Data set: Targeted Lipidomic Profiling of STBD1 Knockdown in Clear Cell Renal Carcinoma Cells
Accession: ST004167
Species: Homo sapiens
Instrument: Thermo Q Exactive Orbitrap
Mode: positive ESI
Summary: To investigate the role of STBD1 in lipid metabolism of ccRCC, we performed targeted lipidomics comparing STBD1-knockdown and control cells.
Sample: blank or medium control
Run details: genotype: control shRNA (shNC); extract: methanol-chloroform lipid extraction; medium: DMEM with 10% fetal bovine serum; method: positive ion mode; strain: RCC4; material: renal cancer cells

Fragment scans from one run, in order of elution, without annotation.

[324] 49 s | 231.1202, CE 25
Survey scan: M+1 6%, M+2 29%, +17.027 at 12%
86.0972  1
171.0629  1
231.1205  100

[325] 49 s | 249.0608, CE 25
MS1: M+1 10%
89.0604  1
106.0866  1
112.8961  1
117.9877  1
191.0405  1
249.0611  100

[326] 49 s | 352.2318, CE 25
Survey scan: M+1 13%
80.9484  3
90.9771  3
102.1284  2
158.9640  2
223.0128  4
226.0243  3
226.0448  6
249.1937  23
292.1661  3
292.1996  61
352.2315  100

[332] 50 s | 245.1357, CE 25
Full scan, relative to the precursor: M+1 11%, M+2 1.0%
86.0972  1
245.1361  100

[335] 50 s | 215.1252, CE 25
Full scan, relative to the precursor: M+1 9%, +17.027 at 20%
215.0844  1
215.0917  1
215.1255  100
215.1695  1

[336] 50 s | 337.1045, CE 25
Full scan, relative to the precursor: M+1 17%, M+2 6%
87.0449  4
101.0604  6
110.8553  3
192.8892  3
235.1690  3
295.9287  3
309.1917  3
337.1055  100

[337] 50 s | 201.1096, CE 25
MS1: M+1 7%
81.0705  1
88.0763  1
89.0798  1
97.0765  1
102.0917  1
160.0341  1
201.1098  100

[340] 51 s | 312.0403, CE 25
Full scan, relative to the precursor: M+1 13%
89.0604  5
117.0914  3
133.0861  3
176.0087  4
176.0659  100

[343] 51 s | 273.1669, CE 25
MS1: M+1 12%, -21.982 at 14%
273.1059  1
273.1674  100
273.2296  1

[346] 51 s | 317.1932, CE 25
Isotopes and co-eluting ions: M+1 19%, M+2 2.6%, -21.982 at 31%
317.0937  1
317.1339  2
317.1937  100
317.2707  1

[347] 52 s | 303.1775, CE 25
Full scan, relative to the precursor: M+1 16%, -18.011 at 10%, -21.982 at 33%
75.7917  1
303.1784  100

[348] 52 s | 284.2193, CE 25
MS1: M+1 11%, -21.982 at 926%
133.0858  1
152.0565  2
284.2191  100

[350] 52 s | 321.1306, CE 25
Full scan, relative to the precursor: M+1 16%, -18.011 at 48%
85.0652  2
89.0603  2
93.0777  1
101.0603  2
115.9530  1
126.9632  1
129.0911  3
134.0233  1
144.9613  1
301.3719  1
321.1302  100

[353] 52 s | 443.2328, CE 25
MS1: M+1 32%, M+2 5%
415.2019  7
443.2332  100

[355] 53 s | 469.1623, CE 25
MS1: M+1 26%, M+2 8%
87.8726  1
167.0906  1
175.8914  1
469.1625  100

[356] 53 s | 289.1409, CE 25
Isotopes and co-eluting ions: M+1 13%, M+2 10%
87.9775  3
90.9772  1
277.7119  1
289.1407  100

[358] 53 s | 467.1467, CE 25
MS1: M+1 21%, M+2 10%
80.0690  4
81.5178  4
86.1894  4
97.4815  5
107.6735  4
151.4986  5
417.2444  5
467.1471  100

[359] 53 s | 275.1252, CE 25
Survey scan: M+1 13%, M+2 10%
97.1023  2
122.9245  4
275.1242  100

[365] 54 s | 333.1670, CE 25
146.0811  1
156.1370  1
228.2298  1
333.1669  100

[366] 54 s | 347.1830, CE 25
97.4797  2
97.4853  2
134.1040  1
140.8008  1
347.1814  100

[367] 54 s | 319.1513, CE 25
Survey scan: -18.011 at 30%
89.0600  3
143.0892  3
319.1520  100

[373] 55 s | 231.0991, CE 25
76.8975  60
80.9103  58
86.0974  63
150.1449  51
231.0999  100

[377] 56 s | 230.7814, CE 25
83.0862  43
174.1855  100
179.2266  43

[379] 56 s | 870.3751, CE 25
453.1670  23
454.1715  43
455.1685  100
456.1710  87
669.0349  3

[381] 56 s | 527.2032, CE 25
113.1078  13
309.2637  4
527.2042  100

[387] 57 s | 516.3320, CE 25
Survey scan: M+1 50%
85.1019  3
102.1282  100
119.0858  8

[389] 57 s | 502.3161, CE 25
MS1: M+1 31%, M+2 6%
88.1127  100
119.0857  3

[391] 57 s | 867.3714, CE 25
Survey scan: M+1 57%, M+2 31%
453.1677  100

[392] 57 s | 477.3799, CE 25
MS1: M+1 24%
102.1282  100

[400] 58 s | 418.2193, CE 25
119.0858  100
120.0892  91
121.0925  25
122.0956  4

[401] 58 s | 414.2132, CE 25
119.0859  99
414.2155  100

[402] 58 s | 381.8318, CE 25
119.0857  100
130.9895  38
187.8742  45
212.8324  39
311.1084  39

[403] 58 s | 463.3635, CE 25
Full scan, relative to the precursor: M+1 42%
88.1127  100

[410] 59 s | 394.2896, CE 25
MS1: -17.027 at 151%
377.2627  100

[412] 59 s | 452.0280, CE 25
114.9085  28
119.0858  100
180.8596  30
239.1498  34
316.1957  34
346.3199  42
373.1790  30

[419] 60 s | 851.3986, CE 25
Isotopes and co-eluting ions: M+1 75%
437.1937  100

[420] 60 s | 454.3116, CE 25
97.4829  100
119.0859  69

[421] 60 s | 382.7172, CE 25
77.0828  19
80.6310  20
80.8585  21
93.7623  19
97.4833  50
118.6236  18
119.0862  100
120.0898  22
182.6208  22

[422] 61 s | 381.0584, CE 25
91.0548  33
105.0175  27
109.0636  30
119.0857  100
208.1894  28
302.1922  28

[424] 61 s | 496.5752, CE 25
102.1284  76
113.1200  44
437.1936  100
438.1952  87
454.0577  49
